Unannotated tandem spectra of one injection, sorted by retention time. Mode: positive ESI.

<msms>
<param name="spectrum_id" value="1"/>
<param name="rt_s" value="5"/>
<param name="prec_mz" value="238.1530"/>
<x>84.079 88.109 98.970 112.046 112.057 113.031 137.063 151.085 154.054 154.090 155.074 179.075 196.100 196.136 196.915 220.043 221.135 221.151</x>
<h>290 999 108 94 88 108 91 78 134 203 109 92 263 281 125 83 386 116</h>
</msms>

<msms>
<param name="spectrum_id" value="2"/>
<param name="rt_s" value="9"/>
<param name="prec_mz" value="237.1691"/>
<x>54.986 88.109 98.971 99.008 153.060 154.003 157.048 158.989 159.026 159.061 177.000 195.068 195.111 195.147 195.942 219.011 219.045 219.080</x>
<h>37 264 999 43 39 35 22 428 468 40 31 37 72 25 35 37 143 158</h>
</msms>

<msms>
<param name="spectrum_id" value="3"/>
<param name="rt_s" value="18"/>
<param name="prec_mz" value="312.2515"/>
<x>57.070 88.108 89.057 121.059 139.104 145.043 175.103 183.092 221.109 222.105 239.114 277.119 277.182 277.204 294.196 295.123 295.178 295.212</x>
<h>55 118 54 65 59 151 48 645 312 82 131 209 53 159 55 106 999 341</h>
</msms>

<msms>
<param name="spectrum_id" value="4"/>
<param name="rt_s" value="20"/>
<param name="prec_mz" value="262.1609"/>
<x>88.110 121.096 155.063 155.099 167.097 170.073 174.048 185.109 191.100 202.044 209.105 216.059 218.041 220.097 227.083 227.116 245.093 245.128</x>
<h>83 71 118 209 126 999 102 79 65 290 93 536 59 75 119 237 120 252</h>
</msms>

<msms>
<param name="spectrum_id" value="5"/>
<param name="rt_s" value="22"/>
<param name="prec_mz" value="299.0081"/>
<x>80.949 130.938 135.002 180.980 187.000 201.068 217.014 217.040 217.081 217.105 221.051 243.066 255.131 258.084 271.146 281.051 281.119 299.010</x>
<h>42 191 999 118 202 48 94 50 879 382 45 121 91 43 66 88 101 582</h>
</msms>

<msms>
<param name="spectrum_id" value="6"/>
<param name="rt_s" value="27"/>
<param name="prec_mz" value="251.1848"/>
<x>59.051 117.090 123.118 134.100 149.021 169.130 175.136 177.055 178.086 178.124 191.002 191.103 205.123 209.178 216.129 233.123 233.156 251.183</x>
<h>236 237 46 64 340 81 64 60 110 95 38 57 50 40 61 138 42 999</h>
</msms>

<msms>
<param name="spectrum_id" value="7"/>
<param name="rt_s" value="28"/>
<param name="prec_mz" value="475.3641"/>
<x>88.113 89.117 100.113 292.204 302.192 376.259 475.363</x>
<h>278 71 69 17 19 811 999</h>
</msms>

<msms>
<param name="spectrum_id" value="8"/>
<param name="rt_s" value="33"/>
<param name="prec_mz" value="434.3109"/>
<x>59.064 105.069 106.076 107.087 119.086 120.090 121.093 135.080 136.084 137.087 283.147 374.248 376.263 387.177 389.185 416.217 417.218 434.313</x>
<h>109 13 7 5 51 37 11 21 18 5 9 6 22 6 37 9 191 999</h>
</msms>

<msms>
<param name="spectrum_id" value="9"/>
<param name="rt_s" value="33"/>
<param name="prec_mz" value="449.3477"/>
<x>74.098 376.259 414.180 432.194 432.214 432.260 449.349</x>
<h>107 113 7 12 9 8 999</h>
</msms>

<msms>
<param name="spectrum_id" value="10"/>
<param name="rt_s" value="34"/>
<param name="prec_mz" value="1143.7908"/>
<x>376.260 393.286 751.511 768.537 1143.792</x>
<h>593 972 289 999 323</h>
</msms>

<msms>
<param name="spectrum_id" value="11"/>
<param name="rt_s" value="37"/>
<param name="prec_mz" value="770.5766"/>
<x>376.259 377.262 378.265 393.286 394.289 395.291 753.516</x>
<h>619 999 596 332 571 354 210</h>
</msms>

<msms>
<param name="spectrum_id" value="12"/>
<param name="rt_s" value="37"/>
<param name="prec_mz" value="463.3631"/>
<x>88.113 376.259 463.363</x>
<h>646 139 999</h>
</msms>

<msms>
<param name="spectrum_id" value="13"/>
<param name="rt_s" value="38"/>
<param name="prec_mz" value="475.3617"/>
<x>100.113 293.187 302.187 376.260 475.365</x>
<h>70 17 24 825 999</h>
</msms>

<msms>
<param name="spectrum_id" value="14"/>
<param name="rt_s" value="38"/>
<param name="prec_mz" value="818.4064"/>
<x>119.087 135.083 281.134 387.183 397.198 404.198 404.216 415.215 432.244 633.580 758.133 818.417</x>
<h>106 34 24 258 22 103 58 999 498 200 20 491</h>
</msms>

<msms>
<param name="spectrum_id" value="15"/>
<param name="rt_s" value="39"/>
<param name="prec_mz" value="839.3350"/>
<x>88.113 453.168 463.365 464.369</x>
<h>32 36 860 999</h>
</msms>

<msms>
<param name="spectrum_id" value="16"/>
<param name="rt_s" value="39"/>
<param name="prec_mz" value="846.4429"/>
<x>119.086 135.081 281.137 295.122 415.212 432.238 661.609 846.441</x>
<h>95 30 43 22 999 438 95 292</h>
</msms>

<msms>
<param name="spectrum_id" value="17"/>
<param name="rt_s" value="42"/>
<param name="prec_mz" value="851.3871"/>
<x>376.258 437.193 475.366 476.365 851.399</x>
<h>24 999 104 162 289</h>
</msms>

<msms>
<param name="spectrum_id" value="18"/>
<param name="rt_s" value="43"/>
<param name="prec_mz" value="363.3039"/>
<x>59.062 123.113 128.066 136.079 198.975 220.130 224.165 234.153 241.016 242.943 242.985 258.987 262.219 280.201 290.214 303.226 328.243 363.300</x>
<h>18 48 11 11 9 11 44 18 18 15 39 13 9 12 133 11 31 999</h>
</msms>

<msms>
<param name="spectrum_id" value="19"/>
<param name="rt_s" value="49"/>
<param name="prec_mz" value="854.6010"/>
<x>88.115 463.364 479.358</x>
<h>25 999 472</h>
</msms>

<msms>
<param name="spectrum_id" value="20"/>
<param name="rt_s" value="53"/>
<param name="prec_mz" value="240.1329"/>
<x>85.041 127.087 138.962 139.046 153.108 155.117 157.091 180.981 195.123 197.093 198.053 198.089 198.098 198.164 223.113 223.124 223.152 240.134</x>
<h>280 587 40 40 52 90 74 143 129 48 36 65 72 60 76 82 146 999</h>
</msms>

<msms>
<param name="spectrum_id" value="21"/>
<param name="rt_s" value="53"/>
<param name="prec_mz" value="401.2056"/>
<x>59.064 88.112 89.116 265.275 271.179 272.152 281.132 296.957 340.957 340.997 341.083 341.114 341.161 341.270 359.281 383.330 384.282 401.207</x>
<h>699 370 135 219 89 89 75 305 50 145 75 104 87 50 51 92 171 999</h>
</msms>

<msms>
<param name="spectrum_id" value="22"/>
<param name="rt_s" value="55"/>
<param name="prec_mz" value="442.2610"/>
<x>59.063 83.087 88.113 100.113 102.130 119.087 182.971 200.990 217.932 259.946 340.984 382.249 383.221 425.225 425.247 425.282 425.309 442.256</x>
<h>60 35 75 412 41 22 71 68 57 26 22 63 24 41 30 25 25 999</h>
</msms>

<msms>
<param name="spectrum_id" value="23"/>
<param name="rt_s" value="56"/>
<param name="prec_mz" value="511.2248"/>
<x>88.112 91.056 119.085 175.015 181.025 215.045 275.072 315.092 333.124 339.277 393.146 411.193 432.878 433.173 451.005 451.198 478.354 511.222</x>
<h>13 11 75 22 12 53 19 14 42 31 270 16 15 111 8 15 20 999</h>
</msms>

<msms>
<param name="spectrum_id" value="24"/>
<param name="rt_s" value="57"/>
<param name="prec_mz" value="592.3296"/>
<x>88.113 89.061 133.085 137.103 257.239 301.265 371.167 387.245 495.386 495.437 512.418 532.115 592.322</x>
<h>327 43 40 19 55 29 32 32 231 31 914 19 999</h>
</msms>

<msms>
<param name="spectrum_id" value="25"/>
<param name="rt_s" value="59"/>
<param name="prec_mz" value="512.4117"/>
<x>89.062 119.089 120.085 133.084 133.090 175.016 177.110 200.241 215.057 216.045 327.200 334.115 371.289 393.153 394.148 434.176 434.196 495.389</x>
<h>94 136 98 105 89 92 60 56 73 73 999 73 58 381 488 208 62 299</h>
</msms>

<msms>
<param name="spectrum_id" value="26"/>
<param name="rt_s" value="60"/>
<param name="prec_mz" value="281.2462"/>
<x>98.979 100.971 119.085 123.116 127.087 149.024 150.026 151.029 153.061 159.035 161.029 198.079 198.137 203.048 207.082 222.163 239.148 263.241</x>
<h>174 122 108 84 171 432 614 999 94 134 97 86 193 87 106 91 118 197</h>
</msms>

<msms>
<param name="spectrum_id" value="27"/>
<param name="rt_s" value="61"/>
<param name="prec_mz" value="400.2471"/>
<x>88.083 88.113 102.128 199.066 252.264 264.269 271.154 300.162 338.966 339.970 365.318 382.298 383.274 400.249</x>
<h>25 999 40 35 65 134 106 60 20 31 47 165 64 654</h>
</msms>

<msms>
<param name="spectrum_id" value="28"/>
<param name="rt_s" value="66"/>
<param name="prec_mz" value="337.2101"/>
<x>59.064 123.080 216.947 236.098 236.138 250.197 253.153 254.142 256.961 277.171 279.084 279.091 279.107 295.137 337.213</x>
<h>842 38 141 32 74 32 33 65 33 34 23 51 23 35 999</h>
</msms>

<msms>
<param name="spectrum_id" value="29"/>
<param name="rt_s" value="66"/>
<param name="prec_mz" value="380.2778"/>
<x>60.083 102.129 195.121 259.941 279.092 279.156 363.311 380.276</x>
<h>51 999 37 21 22 28 47 183</h>
</msms>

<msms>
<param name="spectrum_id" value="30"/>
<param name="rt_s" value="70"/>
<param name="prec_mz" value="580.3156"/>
<x>88.114 233.056 301.138 302.142 308.083 308.161 355.836 413.323 475.171 493.212 518.215 519.156 520.141 522.337 580.317</x>
<h>153 6 73 137 7 9 5 11 12 12 18 44 6 9 999</h>
</msms>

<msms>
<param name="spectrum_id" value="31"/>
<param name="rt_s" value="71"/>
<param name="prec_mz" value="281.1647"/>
<x>98.975 121.028 122.032 123.031 127.086 149.023 150.027 151.028 155.077 160.994 196.139 206.092 207.090 225.101 239.147 239.191 248.985 281.166</x>
<h>79 52 65 62 64 519 840 999 111 41 41 64 189 53 86 96 47 332</h>
</msms>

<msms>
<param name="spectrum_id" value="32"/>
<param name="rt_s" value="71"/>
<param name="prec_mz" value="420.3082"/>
<x>88.113 150.021 227.177 282.959 297.008 299.973 325.017 325.039 361.234 367.325 385.332 385.365 403.143 403.235 403.352 420.306</x>
<h>40 27 17 25 48 26 20 107 827 43 44 26 30 23 23 999</h>
</msms>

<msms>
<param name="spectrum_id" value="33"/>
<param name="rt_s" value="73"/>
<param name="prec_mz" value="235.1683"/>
<x>57.074 98.981 179.106 193.916 217.086 218.114 235.167</x>
<h>45 65 163 30 48 56 999</h>
</msms>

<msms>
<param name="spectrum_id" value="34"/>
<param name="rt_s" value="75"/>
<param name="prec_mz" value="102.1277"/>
<x>58.068 60.048 60.084 102.129</x>
<h>15 548 306 999</h>
</msms>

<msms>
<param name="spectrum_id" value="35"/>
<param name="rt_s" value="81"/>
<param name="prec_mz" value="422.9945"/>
<x>85.026 85.046 88.116 97.075 100.114 154.937 214.998 232.991 242.981 254.186 258.991 300.993 302.980 363.096 363.226 377.272 405.319</x>
<h>423 190 323 271 276 257 606 420 107 220 332 358 999 525 394 936 277</h>
</msms>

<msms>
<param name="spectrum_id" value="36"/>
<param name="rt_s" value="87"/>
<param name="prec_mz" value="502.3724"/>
<x>89.060 121.065 133.085 165.089 177.110 209.116 247.205 291.231 313.271 330.278 359.204 361.271 405.355 443.268 459.250 484.278 485.345 502.367</x>
<h>18 30 50 39 20 19 46 78 21 23 200 213 49 70 22 94 488 999</h>
</msms>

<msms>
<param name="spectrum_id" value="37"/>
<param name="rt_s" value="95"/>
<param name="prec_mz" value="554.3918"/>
<x>104.107 184.072 478.328 496.337 554.389</x>
<h>23 128 63 999 128</h>
</msms>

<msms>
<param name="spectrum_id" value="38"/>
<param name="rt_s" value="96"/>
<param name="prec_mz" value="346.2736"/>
<x>88.113 93.075 98.985 105.068 131.082 174.967 174.989 175.150 176.988 185.132 250.995 252.999 284.292 311.220 328.285 329.005 331.164 346.273</x>
<h>17 20 221 18 33 13 124 36 87 13 76 133 20 13 13 459 17 999</h>
</msms>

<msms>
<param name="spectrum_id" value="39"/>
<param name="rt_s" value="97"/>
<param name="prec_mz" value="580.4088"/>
<x>184.072 504.345 522.352 580.402</x>
<h>381 46 999 178</h>
</msms>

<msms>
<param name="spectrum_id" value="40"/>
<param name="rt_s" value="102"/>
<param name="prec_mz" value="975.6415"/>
<x>184.073 478.326 496.338 522.354 975.638</x>
<h>34 30 999 216 499</h>
</msms>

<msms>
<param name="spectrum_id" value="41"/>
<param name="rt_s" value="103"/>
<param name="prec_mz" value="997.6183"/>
<x>459.246 485.264 496.339 518.321 522.352 544.333 875.453 893.459 911.454 936.498 954.505</x>
<h>102 23 36 999 23 258 149 73 21 187 42</h>
</msms>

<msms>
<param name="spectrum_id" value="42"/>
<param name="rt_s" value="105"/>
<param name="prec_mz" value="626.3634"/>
<x>122.060 152.070 188.092 220.036 276.061 463.222 464.318 485.267 524.318 542.322 544.335 554.331 572.336 590.347 608.340 608.358 626.363</x>
<h>25 21 35 38 35 38 33 92 32 724 173 34 93 144 38 80 999</h>
</msms>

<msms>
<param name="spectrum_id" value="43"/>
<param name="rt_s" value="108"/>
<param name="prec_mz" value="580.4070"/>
<x>184.072 504.345 522.353 580.406</x>
<h>121 65 999 133</h>
</msms>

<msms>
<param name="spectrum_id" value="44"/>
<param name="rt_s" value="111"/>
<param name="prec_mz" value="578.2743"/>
<x>321.211 457.201 475.205 518.253 578.275</x>
<h>22 999 25 794 174</h>
</msms>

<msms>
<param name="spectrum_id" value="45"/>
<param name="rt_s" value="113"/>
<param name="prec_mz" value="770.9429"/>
<x>184.071 380.335 459.251 485.270 502.284 503.270 504.346 510.345 511.370 520.698 522.352 530.292 540.238 544.329 544.343 602.181 633.205 770.942</x>
<h>72 40 157 90 348 46 61 62 46 62 999 31 63 80 279 134 52 564</h>
</msms>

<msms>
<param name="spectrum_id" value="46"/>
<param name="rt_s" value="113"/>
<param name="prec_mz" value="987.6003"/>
<x>339.288 367.283 419.263 462.298 480.308 508.301 987.601</x>
<h>59 181 7 48 311 192 999</h>
</msms>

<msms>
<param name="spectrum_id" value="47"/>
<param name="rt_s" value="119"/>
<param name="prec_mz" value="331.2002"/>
<x>88.112 91.055 92.059 98.986 119.083 149.023 150.027 174.989 176.988 205.086 206.089 211.064 238.125 253.000 255.001 314.146 314.270 316.179</x>
<h>123 461 165 889 128 476 341 100 300 239 249 132 125 221 88 999 174 342</h>
</msms>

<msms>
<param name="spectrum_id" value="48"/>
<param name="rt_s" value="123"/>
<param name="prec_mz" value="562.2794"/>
<x>161.960 439.811 441.205 459.220 502.259 562.282</x>
<h>31 28 930 27 999 320</h>
</msms>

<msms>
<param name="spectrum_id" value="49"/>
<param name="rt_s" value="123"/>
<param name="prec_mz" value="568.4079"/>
<x>104.107 184.072 492.342 510.353 568.403</x>
<h>21 130 69 999 159</h>
</msms>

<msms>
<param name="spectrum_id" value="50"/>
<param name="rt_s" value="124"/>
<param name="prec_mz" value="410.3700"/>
<x>59.063 88.111 100.115 132.140 150.028 239.143 262.988 267.096 309.185 322.302 323.202 375.251 393.211 393.260 393.282 393.316 393.384 410.374</x>
<h>220 23 22 51 17 25 33 23 25 44 29 26 21 20 32 39 25 999</h>
</msms>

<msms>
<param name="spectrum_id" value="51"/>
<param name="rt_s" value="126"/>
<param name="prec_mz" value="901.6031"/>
<x>266.283 284.296 292.299 310.308 420.288 438.296 446.306 464.314 528.328 533.333 601.517 602.517 841.492 841.615 901.601</x>
<h>21 16 22 30 53 365 39 663 13 13 22 20 18 25 999</h>
</msms>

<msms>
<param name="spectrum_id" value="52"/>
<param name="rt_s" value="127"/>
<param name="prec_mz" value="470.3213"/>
<x>81.076 85.030 161.017 329.304 347.318 347.339 369.221 369.360 409.273 427.278 470.324</x>
<h>20 31 120 61 37 18 28 28 274 892 999</h>
</msms>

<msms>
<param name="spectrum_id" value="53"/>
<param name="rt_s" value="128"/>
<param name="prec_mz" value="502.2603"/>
<x>88.114 161.963 236.006 339.286 379.247 441.205 442.321 443.256 459.239 502.267</x>
<h>11 24 17 16 15 530 13 90 100 999</h>
</msms>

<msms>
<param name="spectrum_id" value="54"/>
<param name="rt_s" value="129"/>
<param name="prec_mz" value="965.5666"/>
<x>459.219 464.312 502.271 502.325 564.215 595.207 613.212 625.263 649.397 656.262 843.454 845.617 861.468 879.471 904.514 905.648 922.520 965.564</x>
<h>40 27 41 11 19 11 16 20 43 24 26 178 39 25 203 40 64 999</h>
</msms>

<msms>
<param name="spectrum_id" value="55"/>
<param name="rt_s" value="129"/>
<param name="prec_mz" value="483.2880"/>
<x>118.916 136.929 192.959 216.896 290.927 292.301 310.310 342.311 363.212 410.208 428.229 441.211 446.226 459.216 461.764 464.314 466.384 483.288</x>
<h>45 88 53 37 44 101 148 80 38 47 60 483 35 421 43 185 67 999</h>
</msms>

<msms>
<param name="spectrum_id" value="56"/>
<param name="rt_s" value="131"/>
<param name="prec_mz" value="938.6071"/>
<x>292.303 310.311 443.251 446.303 464.311 486.295 486.337 487.302 609.275 845.505 878.439 878.470 878.589 888.544 903.329 921.355 927.618 938.608</x>
<h>42 42 165 137 999 724 35 39 22 21 22 29 44 40 31 30 363 515</h>
</msms>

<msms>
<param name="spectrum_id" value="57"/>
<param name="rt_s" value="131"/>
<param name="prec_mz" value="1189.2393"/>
<x>443.254 464.312 484.742 486.296 487.302 625.283 712.554 865.417 904.499 904.525 926.483 949.580 957.598 965.559 965.586 987.541 1185.429 1189.235</x>
<h>56 218 10 297 12 13 20 24 14 26 20 30 17 109 36 106 19 999</h>
</msms>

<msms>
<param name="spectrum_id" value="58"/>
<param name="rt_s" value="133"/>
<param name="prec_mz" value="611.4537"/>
<x>295.194 313.206 355.215 483.283 524.372 551.433 569.438</x>
<h>999 35 49 68 23 991 21</h>
</msms>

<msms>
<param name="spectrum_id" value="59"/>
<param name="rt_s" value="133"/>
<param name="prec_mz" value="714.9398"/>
<x>292.295 292.307 310.314 410.213 441.207 446.305 459.211 464.312 465.314 502.255 564.226 613.221 625.276 631.235 654.463 655.424 656.246 714.933</x>
<h>39 81 104 34 129 132 281 999 49 65 123 129 44 53 31 62 78 476</h>
</msms>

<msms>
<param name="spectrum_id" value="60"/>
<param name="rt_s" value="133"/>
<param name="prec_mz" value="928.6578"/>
<x>292.298 293.304 310.309 311.313 446.301 447.300 464.311 465.314</x>
<h>55 21 44 25 77 70 999 948</h>
</msms>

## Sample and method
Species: Mus musculus
Study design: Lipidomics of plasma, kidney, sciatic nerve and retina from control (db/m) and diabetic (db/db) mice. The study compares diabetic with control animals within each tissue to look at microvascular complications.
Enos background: +/+
Material: sciatic nerve
Genotype: db/m
Health: control
Study: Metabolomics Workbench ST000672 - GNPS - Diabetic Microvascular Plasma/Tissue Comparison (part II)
